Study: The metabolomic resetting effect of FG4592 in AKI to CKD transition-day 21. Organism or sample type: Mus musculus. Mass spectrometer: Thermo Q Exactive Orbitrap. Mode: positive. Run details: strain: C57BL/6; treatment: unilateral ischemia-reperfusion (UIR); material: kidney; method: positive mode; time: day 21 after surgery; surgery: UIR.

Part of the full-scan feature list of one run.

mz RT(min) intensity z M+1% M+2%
153.0 3.15 2.0e7 1 1 -
153.0 3.17 3.4e7 1 1 1
137.0 3.17 6.3e6 - - -
130.1 3.17 4.9e6 - - -
132.1 3.20 2.1e8 1 4 -
153.0 3.20 5.0e7 1 0 1
100.1 3.20 3.4e7 1 0 5
279.2 3.20 2.5e7 1 18 -
149.0 3.20 2.3e7 - - -
153.0 3.24 2.9e7 1 1 1
100.1 3.27 3.3e7 - - -
118.1 3.27 6.3e6 1 9 7
149.0 3.29 2.2e7 - - -
100.1 3.32 3.2e7 - - -
130.0 3.34 5.2e6 - - -
137.0 3.39 4.0e6 - - -
149.0 3.42 2.3e7 1 1 2
132.1 3.42 1.1e7 - - -
118.1 3.42 6.4e6 1 8 8
149.0 3.49 2.2e7 - - -
182.1 3.52 5.7e6 1 22 -
149.0 3.54 2.2e7 1 1 2
324.2 3.54 5.0e6 - - -
182.1 3.57 1.4e7 1 9 -
136.1 3.57 5.4e6 1 8 10
100.1 3.59 3.4e7 1 5 5
182.1 3.62 3.5e7 1 8 -
132.1 3.62 3.3e7 1 9 -
165.1 3.62 8.0e6 1 9 2
118.1 3.62 6.2e6 1 8 -
130.0 3.62 5.6e6 1 6 12
137.0 3.62 3.9e6 1 13 -
165.1 3.64 8.1e6 1 9 2
132.1 3.67 4.7e7 1 7 -
182.1 3.67 2.8e7 1 10 -
86.1 3.67 7.0e6 1 6 -
132.1 3.69 4.7e7 1 7 1
149.0 3.71 2.3e7 - - -
100.1 3.74 3.4e7 - - -
132.1 3.76 3.0e7 1 11 1
149.0 3.76 2.1e7 - - -
100.1 3.81 3.4e7 1 1 5
149.0 3.81 2.2e7 - - -
118.1 3.81 5.5e6 1 9 8
137.0 3.81 3.7e6 1 12 -
132.1 3.89 3.4e7 1 7 -
132.1 3.96 5.3e7 - - -
132.1 3.99 6.7e7 1 0 -
149.0 4.01 2.2e7 - - -
86.1 4.04 1.4e7 1 7 -
133.1 4.04 7.7e6 1 3 -
132.1 4.06 1.1e8 1 0 -
132.1 4.09 8.2e7 1 0 1
279.2 4.14 2.4e7 - - -
130.0 4.14 5.2e6 1 2 10
137.0 4.14 4.0e6 - - -
100.1 4.16 3.5e7 - - -
118.1 4.16 5.9e6 1 10 -
130.0 4.26 5.1e6 - - -
118.1 4.34 5.6e6 - - -
100.1 4.39 3.4e7 - - -
149.0 4.39 2.3e7 1 1 -
132.1 4.39 5.7e6 - - -
130.0 4.41 5.3e6 - - -
137.0 4.41 3.7e6 1 13 5
118.1 4.44 5.8e6 1 10 -
324.2 4.44 5.3e6 - - -
132.1 4.49 4.7e6 - - -
149.0 4.51 2.1e7 1 1 -
149.0 4.56 2.2e7 - - -
100.1 4.66 3.5e7 - - -
130.1 4.66 5.0e6 1 5 -
118.1 4.77 5.6e6 - - -
132.1 4.77 4.5e6 1 6 -
268.1 4.82 8.5e6 1 10 -
100.1 4.84 3.4e7 1 5 3
279.2 4.84 2.4e7 - - -
149.0 4.87 2.1e7 - - -
118.1 4.87 4.8e6 - - -
324.2 4.92 5.4e6 - - -
100.1 4.99 3.6e7 1 5 6
149.0 4.99 2.2e7 - - -
137.0 5.02 5.5e6 1 12 -
132.1 5.04 3.9e6 - - -
137.0 5.10 1.5e7 1 3 -
149.0 5.15 2.0e7 - - -
130.0 5.20 5.2e6 - - -
132.1 5.20 4.0e6 - - -
149.0 5.27 1.9e7 - - -
100.1 5.30 3.1e7 1 6 -
194.1 5.32 4.6e6 1 11 -
137.0 5.32 4.3e6 1 10 -
279.2 5.35 2.1e7 - - -
149.0 5.35 2.0e7 - - -
132.1 5.35 4.2e6 1 8 -
149.0 5.40 2.1e7 - - -
232.1 5.40 4.0e6 1 11 -
279.2 5.45 2.1e7 - - -
149.0 5.45 2.0e7 - - -
100.1 5.48 3.3e7 1 5 5
